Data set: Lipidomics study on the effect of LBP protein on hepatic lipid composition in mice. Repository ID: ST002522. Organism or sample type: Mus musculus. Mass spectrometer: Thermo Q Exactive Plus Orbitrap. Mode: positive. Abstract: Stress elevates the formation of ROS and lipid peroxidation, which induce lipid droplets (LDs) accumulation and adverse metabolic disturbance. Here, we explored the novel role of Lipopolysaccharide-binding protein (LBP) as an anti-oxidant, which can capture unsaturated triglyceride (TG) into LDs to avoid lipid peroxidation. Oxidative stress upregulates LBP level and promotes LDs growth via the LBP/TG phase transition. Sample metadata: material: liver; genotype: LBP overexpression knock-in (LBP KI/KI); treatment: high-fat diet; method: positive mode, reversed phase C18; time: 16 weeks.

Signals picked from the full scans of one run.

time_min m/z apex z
14.80 690.5856 3.0e5 1
14.80 711.5161 1.3e5 -
14.80 944.7441 1.0e5 -
14.82 699.5999 3.4e5 1
14.82 721.5820 3.3e5 1
14.82 695.5417 1.3e5 1
14.82 800.7202 1.2e5 -
14.82 718.6197 1.0e5 -
14.84 688.6043 3.5e5 -
14.87 632.6378 1.9e6 1
14.87 922.7596 9.2e4 -
14.89 888.7676 2.3e6 -
14.89 879.7453 2.2e6 -
14.89 577.5220 1.3e6 1
14.89 916.7994 1.2e6 -
14.89 907.7792 1.2e6 -
14.89 857.7614 8.9e5 1
14.89 906.7764 8.6e5 -
14.89 855.7459 7.5e5 -
14.89 551.5063 6.0e5 -
14.89 579.5378 5.6e5 -
14.89 575.5063 5.0e5 -
14.89 829.7311 4.4e5 1
14.89 885.7914 3.9e5 -
14.89 601.5246 3.6e5 -
14.89 932.7954 3.3e5 -
14.89 570.4603 3.2e5 1
14.89 765.5806 2.7e5 -
14.89 610.5444 2.4e5 -
14.89 512.4181 2.4e5 -
14.89 600.5237 2.4e5 -
14.89 496.4234 2.2e5 -
14.89 638.5751 2.1e5 -
14.89 626.5393 2.1e5 -
14.89 369.3535 2.0e5 -
14.89 736.6495 1.8e5 -
14.89 658.5146 1.8e5 -
14.89 540.4497 1.6e5 -
14.89 432.2825 1.6e5 -
14.89 415.2133 1.6e5 -
14.89 584.4765 1.5e5 -
14.89 600.4716 1.4e5 -
14.89 654.5715 1.3e5 -
14.89 483.4108 1.2e5 -
14.89 710.6335 1.2e5 -
14.89 296.2594 1.2e5 -
14.89 298.2754 1.1e5 -
14.89 366.2000 1.1e5 -
14.89 527.4374 1.1e5 -
14.89 520.3359 1.0e5 -
14.89 312.2265 9.7e4 -
14.91 311.1277 1.6e5 -
14.91 330.3015 1.4e5 -
14.91 262.0515 1.2e5 -
14.91 302.3068 1.1e5 -
14.91 253.2539 1.1e5 -
14.91 399.3488 1.1e5 -
14.91 488.8747 1.1e5 -
14.91 970.7601 1.0e5 -
14.91 488.3614 1.0e5 -
14.91 394.3547 1.0e5 -
14.91 300.2181 8.4e4 -
14.91 339.2181 8.2e4 -
14.91 360.2759 8.1e4 -
14.91 204.1241 7.9e4 -
14.91 342.2649 7.9e4 -
14.93 911.7348 2.7e5 -
14.93 414.2721 7.7e4 -
14.95 839.6698 8.6e5 -
14.95 855.6872 4.6e5 1
14.95 941.7257 2.1e5 1
14.95 684.6174 1.1e5 -
14.95 869.7241 9.2e4 -
14.97 833.5884 1.9e6 1
15.02 945.7549 8.2e4 -
15.07 917.7261 1.1e5 1
15.09 843.6521 8.8e4 -
15.14 867.7085 2.5e5 -
15.16 216.9239 2.8e5 -
15.16 862.7552 1.9e5 1
15.16 1516.0118 1.9e5 -
15.16 281.2123 1.5e5 -
15.16 308.8597 1.4e5 -
15.16 237.1497 1.1e5 -
15.16 268.2000 1.1e5 -
15.16 346.8820 9.5e4 -
15.16 469.3544 9.4e4 -
15.16 503.4161 8.9e4 -
15.16 462.3450 8.0e4 -
15.16 225.2224 7.8e4 -
15.18 1096.3277 1.6e6 1
15.18 263.8216 1.2e6 -
15.18 264.0711 1.2e6 2
15.18 263.5716 1.2e6 -
15.18 1095.3291 9.7e5 -
15.18 264.3210 7.3e5 -
15.18 1056.1675 7.1e5 -
15.18 263.8307 5.3e5 -
15.18 263.5806 5.1e5 -
15.18 1039.2772 4.3e5 1
